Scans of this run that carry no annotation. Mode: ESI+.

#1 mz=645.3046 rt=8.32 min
'121.010': 8485
'122.014': 3026
'124.997': 3353
'136.964': 2829
'137.007': 9999
'138.002': 2500
'153.008': 3156
'154.000': 2630
'155.018': 2829
'171.016': 3223
'178.018': 2762
'184.891': 2433
'224.875': 3091
'225.015': 2368
'229.112': 2565
'236.916': 2368
'283.260': 2303
'350.307': 3156
'372.272': 2303
'382.810': 2829
'391.301': 2829
'393.317': 2959
'439.217': 2368
'475.230': 3485
'519.109': 2303
'603.387': 2894
'605.393': 3553
'625.547': 2565
'636.390': 2433
'642.452': 2500
'642.606': 2829
'642.937': 3353
'643.363': 2500
'643.420': 2697
'643.460': 2368
'643.589': 3091

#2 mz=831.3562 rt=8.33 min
'129.985': 6220
'133.060': 4777
'162.941': 5552
'187.943': 4777
'198.973': 4888
'226.951': 7219
'243.952': 4777
'270.337': 4665
'284.259': 4554
'297.994': 4665
'329.241': 5111
'337.866': 4777
'362.923': 4554
'373.287': 4665
'436.223': 4665
'439.146': 4554
'440.173': 5111
'441.924': 5552
'537.484': 4554
'540.242': 5000
'549.319': 4554
'589.337': 6332
'594.362': 5664
'607.339': 9888
'608.346': 6996
'610.363': 6443
'647.823': 4888
'719.461': 8217
'720.477': 9999
'721.497': 4777
'762.576': 5664
'773.608': 4665
'775.507': 4554
'792.952': 5218
'829.546': 4777
'829.624': 7219

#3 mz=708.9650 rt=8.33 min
'123.940': 3829
'137.052': 4573
'175.066': 6064
'175.958': 4043
'205.043': 4465
'216.988': 5422
'218.910': 5318
'226.950': 3616
'280.997': 5211
'296.899': 4465
'308.167': 4465
'313.275': 4146
'326.300': 3510
'329.121': 3616
'353.125': 3510
'359.081': 6383
'371.146': 3829
'433.260': 3616
'439.142': 4043
'493.800': 3722
'503.421': 4465
'576.487': 4465
'585.453': 5103
'620.936': 5211
'626.329': 3616
'628.383': 3616
'631.360': 3722
'668.888': 4681
'676.450': 3935
'693.776': 3722
'704.522': 3722
'705.459': 5211
'705.514': 9999
'706.959': 3935
'707.039': 4362
'707.166': 9253

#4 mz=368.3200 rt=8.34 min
'121.070': 2168
'184.881': 5180
'219.930': 1686
'256.902': 6022
'286.306': 4214
'304.968': 6143
'309.212': 3734
'321.087': 5180
'321.147': 6022
'322.165': 6745
'324.327': 9999
'325.338': 3494
'338.195': 4937
'364.274': 5660
'365.906': 3251
'366.317': 3856

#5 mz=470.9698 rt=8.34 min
'102.852': 532
'115.914': 413
'116.054': 2929
'117.029': 559
'117.056': 466
'118.067': 399
'118.858': 413
'126.090': 479
'128.152': 599
'129.993': 493
'134.998': 506
'154.038': 612
'163.147': 612
'172.115': 9999
'173.116': 493
'174.109': 985
'184.880': 479
'197.969': 426
'206.079': 453
'208.071': 1291
'208.104': 493
'216.104': 532
'220.004': 572
'246.911': 572
'268.023': 506
'270.017': 439
'284.016': 453
'325.040': 426
'353.091': 572
'395.226': 559
'408.242': 439
'440.035': 479
'467.827': 426
'468.283': 679
'468.960': 466
'469.382': 1625

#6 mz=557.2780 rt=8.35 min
'107.970': 5592
'128.949': 6270
'135.009': 9999
'179.031': 7455
'184.897': 5592
'218.221': 7625
'268.938': 4914
'277.173': 5929
'283.277': 6947
'284.215': 9488
'286.114': 5251
'311.049': 6947
'340.351': 6436
'378.852': 7962
'392.327': 5929
'395.693': 8303
'404.863': 7792
'434.396': 6270
'438.667': 7792
'446.223': 5422
'479.243': 6777
'494.733': 5592
'510.407': 8303
'522.310': 7962
'528.707': 5081
'543.244': 6947
'554.279': 6777
'554.362': 7962
'554.558': 5251
'554.867': 8644
'555.383': 6947
'555.423': 6270
'555.512': 6436

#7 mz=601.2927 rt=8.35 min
'150.963': 4889
'159.970': 6446
'178.999': 4445
'179.998': 5664
'180.999': 6446
'182.975': 4445
'197.006': 5221
'229.003': 6222
'259.249': 7444
'281.097': 3888
'284.823': 6000
'295.095': 3888
'305.980': 6779
'309.006': 5000
'311.126': 4331
'312.328': 6111
'359.893': 4667
'361.268': 5000
'363.287': 3999
'455.002': 3999
'463.194': 4778
'485.288': 5110
'517.355': 5110
'524.364': 5664
'533.840': 4889
'534.337': 4445
'537.395': 4445
'569.555': 5664
'578.357': 4445
'579.343': 4889
'583.557': 3999
'598.389': 9777
'598.430': 6111
'598.900': 9999
'599.393': 4110
'599.432': 5332

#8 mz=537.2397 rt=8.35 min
'104.071': 5691
'107.973': 8771
'111.038': 6768
'120.047': 8001
'129.983': 5691
'138.166': 6154
'172.103': 4308
'173.081': 6310
'184.894': 4463
'187.109': 6310
'200.864': 4770
'206.986': 4922
'282.276': 4922
'284.826': 7080
'287.054': 5233
'317.144': 5077
'323.144': 4000
'325.065': 6461
'385.185': 4615
'386.199': 7231
'403.682': 4922
'408.805': 4922
'433.347': 5384
'448.930': 4463
'449.373': 5077
'461.213': 5847
'469.305': 9999
'477.019': 6461
'480.233': 4615
'502.301': 8926
'532.103': 4154
'534.374': 5233
'535.363': 7231
'535.469': 6310
'537.242': 6617

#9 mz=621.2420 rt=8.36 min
'107.968': 7418
'135.077': 4158
'145.965': 7190
'159.965': 3485
'172.111': 4606
'234.877': 5393
'243.933': 3595
'253.773': 3371
'279.225': 3709
'295.916': 3933
'321.194': 6852
'337.321': 3709
'337.365': 4268
'340.354': 4606
'341.052': 3485
'343.129': 4720
'348.915': 4830
'358.147': 5617
'372.241': 3820
'396.957': 3933
'411.138': 3820
'475.816': 4158
'501.329': 4496
'506.315': 3709
'550.700': 5169
'551.439': 4606
'559.191': 6293
'560.411': 4158
'578.344': 5169
'579.334': 3933
'579.430': 5617
'617.405': 3820
'618.443': 8536
'619.392': 8764
'619.443': 9999
'619.499': 4044

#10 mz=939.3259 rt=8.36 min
'116.084': 5557
'145.101': 5890
'158.960': 6999
'184.889': 4000
'210.968': 4333
'216.927': 3666
'226.953': 9999
'227.953': 4554
'230.998': 3445
'243.933': 5111
'265.956': 3778
'270.980': 4221
'292.785': 4000
'299.942': 4333
'301.174': 3778
'311.923': 4112
'313.920': 3888
'331.969': 6223
'352.702': 3445
'408.889': 4112
'427.834': 3445
'429.309': 5333
'431.290': 3554
'444.870': 4333
'463.104': 3554
'463.866': 3666
'470.815': 4112
'599.755': 5000
'637.078': 3554
'720.122': 4445
'721.849': 3778
'729.134': 4445
'813.574': 5221
'900.459': 5666
'901.642': 4445
'937.674': 4333

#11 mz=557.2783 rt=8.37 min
'107.962': 6707
'135.003': 6465
'154.973': 4023
'158.963': 9999
'161.115': 3904
'166.158': 5612
'180.881': 5367
'185.878': 5731
'187.024': 3782
'203.070': 5000
'226.963': 3782
'242.044': 4023
'265.977': 4877
'301.143': 4758
'339.159': 5976
'344.132': 3904
'415.257': 5489
'421.309': 5367
'437.325': 4877
'475.261': 3782
'503.993': 4268
'531.617': 5122
'546.570': 4877
'554.366': 6098
'554.813': 3904
'554.874': 5612
'555.334': 6952
'555.371': 5731

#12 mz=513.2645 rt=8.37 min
'107.966': 5608
'109.107': 3415
'116.052': 9999
'128.955': 4755
'172.115': 3902
'184.891': 7804
'199.991': 3537
'204.172': 4024
'213.886': 3782
'233.975': 5368
'269.255': 5000
'286.027': 5124
'292.131': 5124
'314.820': 6586
'318.793': 4755
'320.370': 5368
'379.302': 4513
'385.177': 5608
'397.060': 4146
'407.121': 3902
'421.313': 5608
'430.340': 3660
'457.327': 5733
'464.377': 4755
'465.295': 3660
'472.094': 4024
'477.054': 6342
'479.322': 4635
'486.192': 4635
'506.539': 3537
'507.144': 4391
'510.731': 4146
'510.857': 6466
'511.325': 4391
'511.398': 8781
'511.464': 3902

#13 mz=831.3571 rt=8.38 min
'158.957': 3407
'181.050': 3260
'239.097': 3184
'252.873': 3555
'255.930': 3779
'265.964': 3999
'269.866': 3184
'289.142': 3480
'297.191': 3480
'301.181': 2962
'312.842': 4518
'321.861': 3703
'369.069': 3036
'381.297': 3407
'401.937': 2962
'413.264': 3110
'425.129': 3480
'441.286': 2962
'477.207': 5629
'495.229': 4889
'499.188': 3110
'515.275': 3184
'522.228': 3036
'533.264': 4443
'534.295': 3260
'607.345': 9999
'608.337': 3555
'608.403': 3036
'645.369': 3480
'719.460': 7255
'730.430': 3628
'764.545': 3628
'767.547': 3779
'785.522': 3555
'827.508': 3036
'829.593': 4147

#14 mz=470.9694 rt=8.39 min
'116.021': 915
'116.052': 6523
'117.054': 796
'118.047': 729
'118.084': 576
'158.963': 746
'161.143': 576
'170.094': 559
'172.115': 7270
'173.114': 1797
'174.113': 695
'180.044': 695
'192.229': 746
'194.970': 814
'204.084': 610
'210.078': 712
'222.137': 593
'235.900': 695
'239.974': 576
'268.025': 627
'269.026': 949
'284.044': 576
'288.035': 695
'293.691': 695
'328.169': 610
'342.697': 661
'389.372': 763
'389.977': 559
'456.285': 576
'467.887': 881
'468.206': 712
'468.951': 898
'469.253': 559
'469.384': 9999
'469.464': 1017

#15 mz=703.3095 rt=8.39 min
'129.986': 5030
'131.000': 2645
'158.966': 6578
'175.951': 3032
'226.954': 2645
'227.200': 2451
'238.134': 2579
'243.946': 2515
'247.102': 3806
'301.785': 3225
'349.116': 2515
'364.981': 3353
'367.152': 2902
'368.358': 2902
'403.274': 2645
'416.291': 2709
'430.935': 2966
'440.143': 2709
'446.723': 2773
'461.247': 3483
'479.262': 9999
'480.262': 4709
'481.263': 2773
'495.810': 3353
'517.319': 3032
'547.459': 2709
'584.750': 2902
'585.693': 3806
'591.386': 9867
'592.383': 8064
'593.396': 2838
'597.393': 2515
'670.871': 4384
'699.500': 2773
'701.395': 4837
'701.440': 3483

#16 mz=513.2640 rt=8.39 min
'107.968': 7188
'115.022': 6665
'172.114': 7366
'212.903': 5964
'215.788': 4559
'226.952': 5787
'254.290': 3858
'255.997': 8070
'283.113': 5787
'286.262': 7015
'288.033': 4208
'289.159': 7015
'296.807': 2630
'313.201': 7539
'318.794': 6137
'334.352': 7188
'358.150': 3508
'372.165': 8590
'390.236': 6838
'407.249': 7015
'410.235': 6137
'424.211': 6488
'429.800': 9999
'435.384': 7015
'443.301': 5610
'474.090': 2104
'489.356': 5086
'491.820': 5610
'510.857': 5787
'511.361': 7366
'511.402': 5964

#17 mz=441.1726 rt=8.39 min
'158.962': 5864
'315.148': 5688
'319.167': 9999
'341.041': 6205
'358.139': 5346
'371.152': 5346
'374.360': 6035
'384.236': 3964
'385.169': 3620
'389.183': 5688
'391.369': 7070
'425.909': 2413
'438.783': 7411
'439.238': 6205
'439.329': 5688

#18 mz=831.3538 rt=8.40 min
'135.000': 4838
'144.002': 4515
'147.083': 4838
'149.906': 4730
'158.965': 4623
'161.059': 5053
'173.076': 4407
'194.085': 4515
'202.991': 4730
'226.949': 9999
'231.207': 4407
'234.079': 4946
'267.086': 7953
'268.103': 5589
'284.262': 4838
'291.152': 4623
'301.136': 4299
'338.862': 4299
'404.783': 4515
'441.133': 5161
'442.301': 5697
'451.874': 4407
'471.096': 4515
'495.225': 7420
'536.852': 4515
'552.280': 4407
'600.413': 4515
'605.564': 4946
'616.812': 4407
'719.467': 4407
'720.460': 5161
'721.512': 5053
'765.618': 4946
'772.230': 5373
'776.527': 4299
'801.651': 4299

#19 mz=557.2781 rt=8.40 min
'117.074': 6516
'147.003': 4695
'158.970': 5758
'163.058': 5000
'174.057': 6211
'184.894': 6364
'226.954': 5152
'243.943': 6364
'281.290': 5758
'284.793': 5000
'284.821': 6817
'298.998': 6665
'333.981': 4394
'355.129': 6059
'357.151': 6516
'377.869': 6059
'404.102': 4847
'449.162': 4394
'455.129': 5453
'488.357': 5301
'541.464': 5758
'542.247': 4546
'553.389': 8029
'553.623': 4089
'554.367': 5453
'554.457': 5000
'554.509': 6665
'554.839': 6665
'554.868': 9999
'555.292': 6665
'555.365': 7122
'555.512': 7122

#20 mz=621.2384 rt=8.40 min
'107.968': 3707
'128.951': 5393
'129.981': 4943
'133.086': 3707
'158.975': 4157
'159.975': 4269
'169.088': 4045
'183.012': 5393
'216.930': 7527
'227.971': 5168
'243.953': 4943
'249.951': 5617
'269.239': 3932
'273.175': 4606
'311.291': 3932
'328.320': 4494
'332.709': 6404
'340.347': 5505
'355.222': 5842
'371.236': 4157
'400.314': 3707
'487.412': 3595
'489.317': 4045
'493.287': 4943
'498.917': 3595
'538.402': 5168
'550.018': 3707
'553.291': 3932
'555.357': 6516
'563.353': 4045
'575.369': 4494
'618.375': 4943
'618.437': 9999
'618.640': 4494
'618.914': 3707
'619.390': 9887

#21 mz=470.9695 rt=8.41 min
'115.957': 1044
'115.994': 1114
'116.015': 812
'116.053': 5405
'117.054': 1252
'122.099': 835
'123.098': 859
'135.125': 603
'141.861': 696
'165.930': 1044
'172.115': 9999
'173.119': 1880
'174.120': 975
'190.033': 928
'190.772': 696
'195.986': 788
'239.087': 1021
'246.808': 812
'270.033': 951
'279.897': 882
'286.030': 882
'292.162': 1091
'298.992': 951
'301.837': 1137
'327.131': 928
'356.146': 649
'385.044': 951
'428.287': 859
'467.892': 673
'468.241': 951
'468.848': 905
'469.317': 1972
'469.384': 6889

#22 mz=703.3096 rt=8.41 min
'105.847': 2275
'132.987': 3969
'158.965': 2275
'226.952': 9999
'283.099': 2063
'292.295': 2063
'309.983': 2117
'320.866': 1799
'358.158': 2011
'362.932': 1799
'367.850': 2328
'368.133': 2011
'371.186': 2381
'443.205': 2063
'479.258': 3493
'480.263': 3545
'482.276': 1799
'487.382': 2275
'539.215': 1799
'549.230': 2487
'555.465': 2275
'567.372': 2910
'591.285': 2169
'591.386': 9630
'591.454': 1799
'592.401': 3545
'592.466': 1799
'593.403': 2117
'594.857': 2063
'598.381': 1853
'628.413': 2063
'648.452': 1959
'653.642': 2858
'700.460': 2594
'700.594': 2434
'701.150': 2063

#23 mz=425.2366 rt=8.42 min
'158.967': 9109
'188.104': 8038
'241.104': 5714
'244.842': 6785
'245.038': 4642
'281.147': 4464
'291.927': 7856
'320.278': 4285
'351.142': 9466
'355.699': 9999
'367.694': 1607
'385.169': 6609

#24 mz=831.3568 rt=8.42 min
'106.957': 9444
'175.103': 7084
'200.946': 5280
'221.080': 9586
'225.009': 7222
'226.956': 6666
'235.088': 5280
'252.873': 5280
'267.104': 5697
'273.165': 5697
'284.816': 5417
'301.212': 6528
'303.118': 6111
'320.848': 5697
'362.923': 6666
'368.194': 5280
'371.159': 6528
'381.157': 7084
'388.834': 5280
'401.239': 5973
'403.223': 5555
'451.879': 5973
'489.361': 6111
'493.132': 5417
'552.271': 5417
'559.125': 6946
'589.331': 8195
'607.374': 7364
'608.364': 8332
'663.402': 6111
'719.458': 9999
'720.457': 5835
'747.544': 5973
'765.415': 5697
'773.560': 6528
'827.573': 6528

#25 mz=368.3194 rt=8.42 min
'99.934': 5097
'100.042': 5295
'100.068': 2942
'102.117': 7255
'117.001': 2942
'123.863': 5883
'142.984': 9999
'182.112': 7060
'199.963': 8237
'201.135': 7255
'215.061': 7841
'282.286': 4509
'285.031': 6274
'300.066': 5490
'301.205': 9999
'308.887': 9413
'324.319': 6469

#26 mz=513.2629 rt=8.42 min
'134.996': 3737
'136.113': 3737
'158.960': 3012
'165.052': 5423
'172.118': 7110
'173.113': 3616
'175.963': 6868
'177.938': 4822
'184.878': 3012
'226.900': 5060
'226.948': 3977
'241.175': 3133
'265.788': 4338
'286.034': 4822
'318.788': 3254
'325.812': 5903
'336.806': 4580
'363.826': 4939
'381.304': 5423
'407.406': 3494
'408.785': 3856
'414.276': 3616
'443.323': 4217
'472.125': 3494
'479.026': 4459
'481.228': 3254
'494.291': 4939
'500.260': 3737
'502.350': 3373
'510.304': 4939
'510.416': 9999
'510.848': 8433
'511.395': 6630

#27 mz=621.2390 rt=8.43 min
'129.986': 5884
'158.962': 9999
'162.104': 6912
'216.921': 5000
'226.951': 5736
'242.859': 5294
'269.229': 5736
'297.284': 7354
'298.988': 4708
'306.112': 6178
'309.324': 4708
'311.298': 5147
'323.162': 8680
'324.365': 5147
'345.363': 5147
'368.213': 6768
'432.242': 4708
'437.209': 6031
'475.113': 5000
'476.876': 7501
'489.282': 6031
'497.802': 6178
'499.344': 5736
'551.317': 5000
'553.310': 7501
'577.907': 4708
'584.384': 7059
'602.414': 7648
'617.452': 5589
'618.432': 5294
'618.474': 4708
'618.716': 8090
'619.434': 9711
'619.485': 5884
'619.548': 4708
'619.623': 5294

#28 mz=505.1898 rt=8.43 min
'107.968': 9999
'129.995': 5611
'135.000': 5406
'151.029': 5000
'156.854': 5917
'158.960': 4183
'178.121': 4079
'184.889': 6222
'230.146': 4388
'284.065': 3978
'325.840': 1428
'341.828': 3773
'346.784': 3264
'348.198': 510
'369.168': 4694
'369.199': 1939
'371.152': 3877
'372.172': 2958
'393.195': 3773
'393.230': 4694
'435.218': 4388
'441.292': 2550
'449.255': 4284
'453.365': 3061
'459.304': 2653
'464.188': 2856
'470.802': 5510
'471.472': 1735
'486.363': 3572
'501.271': 1326
'501.383': 4183
'502.346': 3978
'502.382': 3672
'503.317': 7546
'503.374': 3469

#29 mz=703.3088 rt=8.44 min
'129.993': 3052
'158.964': 5307
'225.045': 1831
'226.946': 9999
'230.986': 1784
'292.720': 2254
'294.070': 1972
'295.262': 2159
'298.929': 2065
'343.147': 1972
'352.082': 3005
'352.848': 2065
'365.122': 1831
'368.156': 2535
'373.164': 2300
'430.910': 2441
'447.294': 2207
'462.295': 1831
'478.216': 1924
'479.251': 3898
'499.406': 2348
'500.358': 1972
'505.106': 1831
'545.538': 1831
'547.557': 2020
'557.456': 1924
'591.391': 7563
'591.493': 2159
'592.331': 1972
'592.391': 4272
'593.412': 1924
'620.386': 2254
'661.737': 2113
'672.455': 2020
'683.550': 1972
'699.976': 3098

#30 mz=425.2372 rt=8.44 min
'95.084': 8543
'135.000': 2916
'158.967': 9790
'174.075': 7083
'205.001': 5832
'215.262': 8752
'227.059': 9999
'237.060': 5209
'311.291': 8334
'313.134': 7083
'329.129': 6250
'355.256': 9372
'357.157': 6665
'369.241': 8334
'383.312': 9170
'385.169': 5832
'421.759': 6665
'422.221': 3125
'423.281': 6665

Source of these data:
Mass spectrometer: maXis
This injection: material: natural product library compound MLS001158712; run type: standard; method: Bruker maXis qTOF, positive ESI, C18 reversed phase LC-MS/MS
Dataset: NIH Natural Products Library
MassIVE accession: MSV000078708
